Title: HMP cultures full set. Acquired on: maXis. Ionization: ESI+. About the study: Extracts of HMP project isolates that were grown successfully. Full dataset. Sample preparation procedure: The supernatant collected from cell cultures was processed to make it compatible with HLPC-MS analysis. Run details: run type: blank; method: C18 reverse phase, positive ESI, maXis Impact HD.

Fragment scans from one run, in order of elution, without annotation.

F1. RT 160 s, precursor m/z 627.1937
> 33 %:
229.095	383.133	627.194
8–33 %:
127.049	155.038	217.076	286.103	384.135
≤ 8 %:
120.045	230.098	245.065	399.103	530.164

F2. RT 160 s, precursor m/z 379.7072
> 33 %:
102.047	118.080	120.074	143.112	171.108	217.131	227.101	245.126	268.164	344.180
8–33 %:
84.036	183.109	199.103	229.116

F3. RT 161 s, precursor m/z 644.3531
> 33 %:
229.152	344.181	530.297	588.303
8–33 %:
127.080	155.077	199.104	217.131	227.100	230.153	302.149	345.184	531.300	589.307

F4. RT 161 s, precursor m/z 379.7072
> 33 %:
102.046	118.079	120.074	143.113	171.109	217.131	227.101	245.125	268.164	344.181
8–33 %:
86.089	116.062	183.108	229.120

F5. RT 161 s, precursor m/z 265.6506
> 33 %:
86.089	127.082	155.078	186.102	264.122
8–33 %:
115.082	120.073	132.098	156.082	183.142	214.138	218.113	223.109	234.135

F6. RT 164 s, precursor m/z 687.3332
> 33 %:
229.151	685.366
8–33 %:
86.089	120.074	183.145	211.143	212.100	215.136	217.080	230.111	243.130	288.115	356.217	440.257

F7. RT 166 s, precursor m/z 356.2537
> 33 %:
154.153	239.173	243.168	356.255
8–33 %:
86.088	98.089	132.096	197.163	211.178	244.176
≤ 8 %:
84.070	87.091	155.160	197.129

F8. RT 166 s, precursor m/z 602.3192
> 33 %:
199.104	229.152	374.171	602.319
8–33 %:
86.087	102.047	116.064	120.070	183.144	215.135	227.101	230.152	245.117	326.209

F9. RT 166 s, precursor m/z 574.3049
> 33 %:
110.065	116.064	187.104	229.152	326.204	474.745
8–33 %:
86.088	120.075	183.146	197.126	211.142	215.099	215.136	475.242

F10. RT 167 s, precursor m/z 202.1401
> 33 %:
86.088	132.096
8–33 %:
156.132
≤ 8 %:
133.097	184.130	202.141

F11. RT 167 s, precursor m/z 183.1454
> 33 %:
156.132	183.146
8–33 %:
85.057	157.134
≤ 8 %:
81.061	100.070	109.061	123.072	140.108	156.097	179.106

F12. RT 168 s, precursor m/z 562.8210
> 33 %:
118.079	171.145	199.141	227.101	344.181
8–33 %:
120.074	199.104	217.131	245.125	292.164	342.181	345.183	405.214	455.265

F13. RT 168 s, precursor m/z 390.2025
> 33 %:
86.088	120.074	132.097	166.082	231.110
8–33 %:
84.036	183.087	184.072	186.088	197.125	229.093	259.107	279.169
≤ 8 %:
121.078

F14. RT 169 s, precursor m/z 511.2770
> 33 %:
116.063	283.127
8–33 %:
120.077	171.145	229.151	245.113	255.130	284.133	368.216	396.212
≤ 8 %:
86.088	158.078	217.140	509.239

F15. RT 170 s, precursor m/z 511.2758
> 33 %:
116.064	245.110	283.127
8–33 %:
86.089	120.074	171.146	217.129	229.151	239.139	255.131	284.131	326.208	455.274	509.241

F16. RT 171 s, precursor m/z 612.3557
> 33 %:
86.088	120.074	171.146	199.104	199.140	215.136	229.152	245.113	342.175	344.181	464.285	474.744	583.319
8–33 %:
195.114

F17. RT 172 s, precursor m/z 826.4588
> 33 %:
199.104	229.149	230.113	344.182	725.420
8–33 %:
169.130	183.109	227.100	245.122	296.193	342.176	583.321	626.351	726.425

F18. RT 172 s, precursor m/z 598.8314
> 33 %:
86.089	116.064	120.078	144.095	195.111	217.130	229.151	326.205	344.179	360.185	583.325	584.326
8–33 %:
244.128	585.338

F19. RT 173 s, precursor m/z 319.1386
> 33 %:
178.058	273.131
8–33 %:
132.050	160.048	205.067	206.052	274.136	319.137
≤ 8 %:
86.089	145.046	173.124	179.061	187.060	237.108

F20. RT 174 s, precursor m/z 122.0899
> 33 %:
105.063
8–33 %:
79.047	122.092
≤ 8 %:
81.060	106.065

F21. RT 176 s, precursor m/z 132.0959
> 33 %:
86.087	132.096
8–33 %:
87.092	104.062
≤ 8 %:
85.071	110.007

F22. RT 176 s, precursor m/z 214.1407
> 33 %:
168.134	214.140
8–33 %:
126.122
≤ 8 %:
86.088	100.067	115.068	132.095	150.123	169.138	172.127

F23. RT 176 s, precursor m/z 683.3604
> 33 %:
230.111
8–33 %:
86.089	355.185	409.242	454.256
≤ 8 %:
213.082	215.139	229.150	231.113	329.179	681.286	683.361

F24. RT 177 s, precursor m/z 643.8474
> 33 %:
120.074	199.105	229.154	245.123	342.184	344.181	583.328	641.227
8–33 %:
86.087	172.055	217.131	227.102	345.187	584.318

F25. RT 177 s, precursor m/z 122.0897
> 33 %:
105.062
8–33 %:
106.066	122.090
≤ 8 %:
103.048

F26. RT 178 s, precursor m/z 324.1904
> 33 %:
324.189
8–33 %:
137.065	179.114	207.108
≤ 8 %:
84.072	108.074	109.072	121.073	138.074	148.067	150.074	151.082	151.120	266.107

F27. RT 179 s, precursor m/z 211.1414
> 33 %:
211.141
8–33 %:
98.050	126.118	150.125	168.134	183.145
≤ 8 %:
83.043	86.088	96.072	138.121	154.111	171.945	172.130	200.087

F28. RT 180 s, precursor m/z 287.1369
> 33 %:
130.056	146.056	188.066	287.137
8–33 %:
100.067	110.064	115.046	116.064	143.064	144.075	158.073	160.072	170.057	189.066

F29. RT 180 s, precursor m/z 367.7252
> 33 %:
154.117	244.125	295.198
8–33 %:
147.071	182.115	227.101	232.167	267.202
≤ 8 %:
96.076	112.105	130.046	226.110	296.201	303.033

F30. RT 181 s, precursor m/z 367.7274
> 33 %:
154.117	182.113	244.127	295.203
8–33 %:
84.072	86.088	110.070	147.071	168.134	227.099	232.171	267.193	321.125	366.154

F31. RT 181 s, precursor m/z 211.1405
> 33 %:
211.139
8–33 %:
86.091	98.053
≤ 8 %:
87.092	110.049	114.084	127.079	137.054	137.069	151.073	154.065	169.007	182.992	194.129

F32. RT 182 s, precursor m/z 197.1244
> 33 %:
197.124
8–33 %:
154.072
≤ 8 %:
85.019	98.058	100.070	109.067	110.065	115.955	129.097	140.945	142.018	156.954	190.071

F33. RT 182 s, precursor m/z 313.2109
> 33 %:
168.134	313.211
8–33 %:
126.121	196.130	271.201
≤ 8 %:
100.066	110.090	154.114	169.138	182.113

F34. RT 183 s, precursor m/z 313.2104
> 33 %:
168.133	313.211
8–33 %:
126.122	154.118	169.141	196.130	271.199
≤ 8 %:
86.088	100.069	112.105	118.080	139.096	156.096	182.112

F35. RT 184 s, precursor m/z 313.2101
> 33 %:
154.120	168.131	196.129	313.209
8–33 %:
83.079	96.072	112.071	112.107	123.111	126.119	169.139	268.106	271.201	295.104

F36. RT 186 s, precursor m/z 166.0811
> 33 %:
120.073	166.081
8–33 %:
84.951	100.105	105.064	109.045	117.088	120.041	132.044	139.120	149.112
≤ 8 %:
101.052	131.037	149.056

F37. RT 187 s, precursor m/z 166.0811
> 33 %:
84.953	120.074	166.078
8–33 %:
119.076	121.025	128.981	131.039	132.052	139.119	143.989	149.127	162.003
≤ 8 %:
83.965	85.955

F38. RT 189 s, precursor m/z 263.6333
> 33 %:
84.035	110.064	227.110
8–33 %:
102.049	120.073	143.114	157.128	169.054	196.104	199.107	235.011	245.092	251.145
≤ 8 %:
129.071

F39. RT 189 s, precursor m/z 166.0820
> 33 %:
120.073
8–33 %:
84.949	103.047	166.083
≤ 8 %:
93.062	120.969	121.079	125.979	149.052

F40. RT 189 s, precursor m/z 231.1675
> 33 %:
86.089	231.168
8–33 %:
132.094
≤ 8 %:
82.041	116.060	157.018	183.998	184.133	185.132	185.163	198.012	199.033	212.864	213.126

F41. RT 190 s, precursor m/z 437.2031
> 33 %:
203.101
8–33 %:
86.089	136.067	182.110	207.111	219.030	408.754
≤ 8 %:
119.046	153.977	211.143	236.160	250.118	325.213	413.094

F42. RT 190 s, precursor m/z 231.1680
> 33 %:
86.087
8–33 %:
118.083	132.095	231.170
≤ 8 %:
106.042	174.979	184.123	184.166	191.089	204.035	214.104

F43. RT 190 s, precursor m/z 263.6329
> 33 %:
84.035	110.065
8–33 %:
93.035	98.969	120.073	124.035	133.055	157.135	176.108	185.052	227.108	235.123	255.130	259.048

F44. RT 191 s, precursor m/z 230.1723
> 33 %:
86.088	132.096
8–33 %:
99.070	118.082	181.091	184.168
≤ 8 %:
90.977	94.059	129.100	169.099	183.134	185.056	194.064	211.105

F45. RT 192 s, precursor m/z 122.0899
> 33 %:
105.062	122.089
8–33 %:
106.064
≤ 8 %:
99.940	103.046

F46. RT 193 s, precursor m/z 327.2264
> 33 %:
126.120	168.135	196.130
8–33 %:
129.099	136.054	154.931	162.999	169.126	182.138	231.158	240.046	244.172	262.015	310.129

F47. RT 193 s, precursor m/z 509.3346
> 33 %:
154.117	215.136	267.205	295.209
8–33 %:
116.063	141.104	166.090	167.005	182.097	216.134	229.157	296.202	353.125	469.275

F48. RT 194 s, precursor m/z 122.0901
> 33 %:
105.063
8–33 %:
79.045	122.090

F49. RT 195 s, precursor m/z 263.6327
> 33 %:
84.037	86.087	110.064	120.074	166.085	227.111
8–33 %:
98.054	102.047	129.096	141.063	143.110	145.982	218.142	219.112

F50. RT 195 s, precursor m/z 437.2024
> 33 %:
136.069	203.099
8–33 %:
110.056	175.128	207.110	253.992	272.070	308.990	313.059	359.155	369.657	399.836	400.275	418.131

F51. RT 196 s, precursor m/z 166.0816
> 33 %:
120.073
8–33 %:
84.951	96.073	97.094	111.110	121.076	138.123	166.080
≤ 8 %:
81.047	81.067	82.057	103.049	131.039	139.128

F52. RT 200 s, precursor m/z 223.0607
> 33 %:
207.032	209.008	223.061
8–33 %:
120.077	133.004	151.019	157.995	190.993	200.092	207.070	208.002	208.034	210.006	214.981

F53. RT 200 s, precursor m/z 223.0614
> 33 %:
207.029	223.063
8–33 %:
88.925	118.996	120.074	147.020	149.095	164.015	175.110	208.019	209.005	210.006	210.997
≤ 8 %:
182.019

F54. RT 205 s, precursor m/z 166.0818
> 33 %:
120.073	166.081
8–33 %:
84.951	121.077
≤ 8 %:
93.066	139.119

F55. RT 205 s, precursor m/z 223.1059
> 33 %:
120.076
8–33 %:
77.027	84.032	87.005	110.065	118.060	120.973	121.081	161.009	169.087	220.762	223.103
≤ 8 %:
133.042	176.019

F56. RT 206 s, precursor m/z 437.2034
> 33 %:
203.100
8–33 %:
84.035	119.043	136.069	207.110
≤ 8 %:
215.141	224.928	235.097	240.127	282.151	292.103	335.231	382.252	395.149

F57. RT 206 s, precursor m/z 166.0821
> 33 %:
120.074
8–33 %:
84.951	166.082
≤ 8 %:
121.077	131.042	149.056

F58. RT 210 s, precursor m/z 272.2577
> 33 %:
254.249	272.254
8–33 %:
86.088	91.995	100.072	130.078	142.979	155.080	181.097	204.016	230.982	233.116	236.046	256.256

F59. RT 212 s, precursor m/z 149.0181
> 33 %:
149.019
8–33 %:
121.025	126.030
≤ 8 %:
79.011	84.060	118.056	130.038

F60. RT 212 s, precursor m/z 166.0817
> 33 %:
120.074
8–33 %:
121.078	166.081
≤ 8 %:
84.952

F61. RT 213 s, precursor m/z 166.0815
> 33 %:
120.075
8–33 %:
84.951	131.043	166.081
≤ 8 %:
149.060

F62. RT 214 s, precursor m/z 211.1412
> 33 %:
211.141
8–33 %:
86.089
≤ 8 %:
84.953	110.063	126.071	126.084	138.125	154.090	155.070	167.145	176.058	179.057	183.144	209.062

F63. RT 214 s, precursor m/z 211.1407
> 33 %:
211.142
8–33 %:
86.088	98.055	154.069
≤ 8 %:
110.070	114.085	127.080	138.125	153.060	162.002	163.020	167.062	185.158	196.094

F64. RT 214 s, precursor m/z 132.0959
> 33 %:
86.088	132.095
8–33 %:
84.954	87.092	90.898
≤ 8 %:
104.051

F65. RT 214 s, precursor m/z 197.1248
> 33 %:
197.125
8–33 %:
154.070	169.138
≤ 8 %:
85.021	96.072	112.020	112.106	137.065	138.055	151.982	154.943	170.137	172.932	190.966

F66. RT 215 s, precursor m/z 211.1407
> 33 %:
211.143
8–33 %:
86.088
≤ 8 %:
84.953	84.976	98.050	111.067	114.086	140.085	154.069	167.017	170.010	171.107	173.971	185.138

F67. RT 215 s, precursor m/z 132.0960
> 33 %:
86.088
8–33 %:
87.097	100.998
≤ 8 %:
86.065	97.058

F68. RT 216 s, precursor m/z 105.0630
> 33 %:
105.063
8–33 %:
77.040	79.044	103.043
≤ 8 %:
80.051

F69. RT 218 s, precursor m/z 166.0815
> 33 %:
84.952	120.075	166.082
8–33 %:
106.061	107.041	143.990
≤ 8 %:
107.082	108.035	117.037	121.089	131.042	138.979	149.053	157.016

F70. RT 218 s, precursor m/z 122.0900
> 33 %:
105.062
8–33 %:
79.045	103.045	106.066	122.089

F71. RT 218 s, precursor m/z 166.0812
> 33 %:
120.074
8–33 %:
84.950	102.962	103.047	139.117	166.083
≤ 8 %:
93.064	107.037	108.035	125.034	137.059	143.990	149.064	163.051

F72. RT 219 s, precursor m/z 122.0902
> 33 %:
105.062
8–33 %:
106.067	122.090
≤ 8 %:
79.045	80.050

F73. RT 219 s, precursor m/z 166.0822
> 33 %:
120.075
8–33 %:
84.950	101.025	102.964	160.996	162.078	166.085
≤ 8 %:
121.080	126.978	131.046	143.991	149.058	161.995

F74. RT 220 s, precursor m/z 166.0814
> 33 %:
84.953	120.074
8–33 %:
103.047	104.054	121.054	121.075	131.035	166.079
≤ 8 %:
102.961	120.000	138.025	144.993	161.998

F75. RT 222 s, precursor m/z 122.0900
> 33 %:
105.063
8–33 %:
106.066	122.089

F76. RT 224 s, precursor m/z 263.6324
> 33 %:
84.037	110.063
8–33 %:
86.089	93.039	156.070	227.111	251.143
≤ 8 %:
83.054	135.079	157.128	166.055	169.054	234.139	235.148

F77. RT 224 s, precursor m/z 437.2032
> 33 %:
203.099
8–33 %:
136.071	204.100	207.110	235.099
≤ 8 %:
110.057	208.109	264.065	357.014

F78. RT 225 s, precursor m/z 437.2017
> 33 %:
203.100
8–33 %:
116.060	136.068	137.069	181.968	201.116	207.111	207.140	257.130	259.123	271.937	298.008	422.843	437.196

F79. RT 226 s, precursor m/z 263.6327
> 33 %:
84.037	110.065	199.112	227.108
8–33 %:
81.036	86.089	102.046	141.059	143.113	157.126	209.097	228.114	244.161	262.130

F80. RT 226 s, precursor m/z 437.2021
> 33 %:
136.069	203.098
8–33 %:
190.024	207.107
≤ 8 %:
91.044	118.059	136.036	137.057	137.077	141.093	187.042	293.278	320.105	365.072

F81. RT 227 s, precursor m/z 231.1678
> 33 %:
86.086
8–33 %:
84.074	118.086	119.053	129.097	185.143	193.122	195.110	231.165
≤ 8 %:
74.921	137.066	138.123	149.090	212.243

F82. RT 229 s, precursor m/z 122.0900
> 33 %:
105.063
8–33 %:
79.046	122.090
≤ 8 %:
77.032	94.059	103.048

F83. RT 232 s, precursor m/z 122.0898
> 33 %:
105.061
8–33 %:
79.045	106.064	122.090

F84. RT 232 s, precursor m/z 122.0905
> 33 %:
105.062	122.090
8–33 %:
106.064
≤ 8 %:
79.045

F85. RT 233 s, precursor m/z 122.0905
> 33 %:
105.062
8–33 %:
79.046	106.065	122.093
≤ 8 %:
77.031	83.052	103.048	105.939	106.044	120.072

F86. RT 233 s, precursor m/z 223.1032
> 33 %:
120.075
8–33 %:
118.063	161.105	178.081
≤ 8 %:
103.045	115.066	121.076	122.908	151.082	179.087	192.994	197.844	199.788	200.119

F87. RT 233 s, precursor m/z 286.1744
> 33 %:
116.064
8–33 %:
107.043	117.068	120.047	143.113	145.094	171.106	173.123	185.019	208.008	212.977	256.154	266.134	273.131

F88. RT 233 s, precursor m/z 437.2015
> 33 %:
136.069	203.099
8–33 %:
204.104	207.106
≤ 8 %:
119.036	176.030	204.086	208.109	209.091	209.126	226.012	277.952	278.977	323.073

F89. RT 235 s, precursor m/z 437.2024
> 33 %:
136.071	203.099
8–33 %:
86.087	190.011	204.105	207.111	235.102	277.043	320.101	327.113	348.021
≤ 8 %:
165.039	244.124	349.136

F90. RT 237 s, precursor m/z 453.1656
> 33 %:
453.166
8–33 %:
86.090	102.045	110.056	176.997	193.025	261.948	290.892	305.015	307.089	313.931	326.195	328.923	420.191

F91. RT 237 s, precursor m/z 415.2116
> 33 %:
119.079
8–33 %:
120.082	135.072
≤ 8 %:
107.078
